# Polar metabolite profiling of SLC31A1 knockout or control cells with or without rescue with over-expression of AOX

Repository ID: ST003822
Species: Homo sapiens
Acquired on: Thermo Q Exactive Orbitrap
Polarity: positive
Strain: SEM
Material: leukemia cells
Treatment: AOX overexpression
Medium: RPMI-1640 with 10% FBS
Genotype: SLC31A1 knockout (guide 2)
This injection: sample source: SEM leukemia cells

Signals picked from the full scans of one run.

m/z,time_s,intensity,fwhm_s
222.917,1117,4.5e4,43
324.855,1117,3.4e4,17
218.892,1117,3.1e4,15
130.050,1120,7.5e4,104
195.123,1122,9.7e4,114
452.321,1122,4.0e4,86
163.133,1124,6.6e4,108
228.232,1124,3.0e4,86
90.055,1125,3.3e4,78
144.138,1125,3.0e4,90
129.066,1125,2.9e4,83
137.071,1127,3.7e4,101
176.092,1127,3.3e4,95
139.050,1127,3.2e4,99
84.044,1127,3.0e4,78
836.696,1128,3.2e4,30
128.994,1130,3.7e4,17
144.975,1130,3.4e4,11
174.076,1131,3.7e4,98
128.950,1133,6.5e4,19
136.022,1133,4.6e4,101
854.733,1133,4.4e4,30
916.739,1133,3.1e4,33
732.799,1134,6.1e4,28
714.762,1134,5.5e4,31
754.777,1134,4.1e4,31
122.006,1134,3.1e4,51
568.782,1136,1.4e5,36
464.881,1136,7.2e4,37
314.902,1136,4.5e4,33
676.804,1136,3.5e4,25
938.721,1136,3.4e4,39
816.781,1136,3.2e4,30
900.763,1136,3.2e4,28
984.744,1136,2.9e4,19
424.863,1137,1.2e5,31
720.772,1137,3.3e4,26
674.741,1139,4.5e4,33
592.801,1139,3.7e4,25
736.746,1139,3.2e4,40
876.715,1139,3.0e4,25
804.754,1139,2.9e4,22
486.838,1141,1.2e5,28
692.778,1141,6.1e4,34
570.845,1141,5.6e4,30
632.843,1141,5.0e4,26
636.791,1141,3.8e4,28
838.758,1141,3.4e4,31
922.746,1141,3.3e4,28
798.744,1141,3.2e4,27
716.824,1141,3.1e4,33
206.943,1141,3.0e4,65
446.845,1142,2.3e5,30
552.811,1142,8.9e4,28
486.864,1142,7.2e4,33
546.805,1142,5.7e4,31
652.765,1142,5.2e4,31
548.866,1142,4.4e4,34
698.788,1142,3.3e4,25
820.729,1142,2.8e4,36
380.873,1144,3.4e5,33
608.776,1144,5.2e4,34
86.060,1144,3.6e4,101
614.806,1144,3.4e4,23
530.830,1145,3.8e4,30
592.827,1145,3.6e4,30
654.826,1147,4.6e4,25
286.928,1148,3.9e4,42
394.851,1148,2.9e4,50
508.846,1150,5.1e4,31
398.871,1150,2.9e4,20
160.060,1156,3.1e4,84
358.879,1159,2.8e4,53
155.045,1161,4.2e4,102
292.908,1164,4.0e4,66
480.817,1164,3.1e4,39
244.191,1167,8.8e4,107
208.154,1180,7.2e4,110
242.910,1180,5.3e4,44
202.918,1181,7.0e4,38
308.882,1181,4.8e4,47
192.131,1181,3.1e4,93
234.922,1183,3.1e4,38
239.139,1184,1.8e5,98
226.180,1184,1.1e5,117
119.040,1184,6.8e4,67
312.900,1184,6.1e4,33
141.051,1184,3.9e4,52
218.949,1186,8.4e4,52
208.060,1186,3.4e4,86
338.852,1186,3.0e4,38
193.143,1188,2.9e4,78
200.088,1188,2.8e4,44
146.081,1191,8.2e4,110
179.061,1192,1.4e5,52
239.027,1192,6.4e4,36
165.068,1192,3.8e4,49
216.011,1192,2.9e4,25
137.050,1194,7.6e4,59
362.897,1194,5.9e4,36
460.821,1194,3.7e4,25
400.855,1194,3.5e4,33
102.013,1195,3.0e4,58
390.876,1197,8.3e4,17
422.863,1197,4.5e4,16
219.983,1197,4.1e4,36
360.864,1197,3.8e4,13
215.028,1197,3.4e4,34
394.846,1197,3.0e4,23
164.067,1198,3.4e5,78
197.017,1198,1.5e5,31
182.077,1198,1.3e5,70
297.959,1198,7.3e4,17
351.936,1198,6.9e4,13
273.960,1198,5.5e4,22
418.892,1198,3.6e4,19
257.038,1198,3.3e4,34
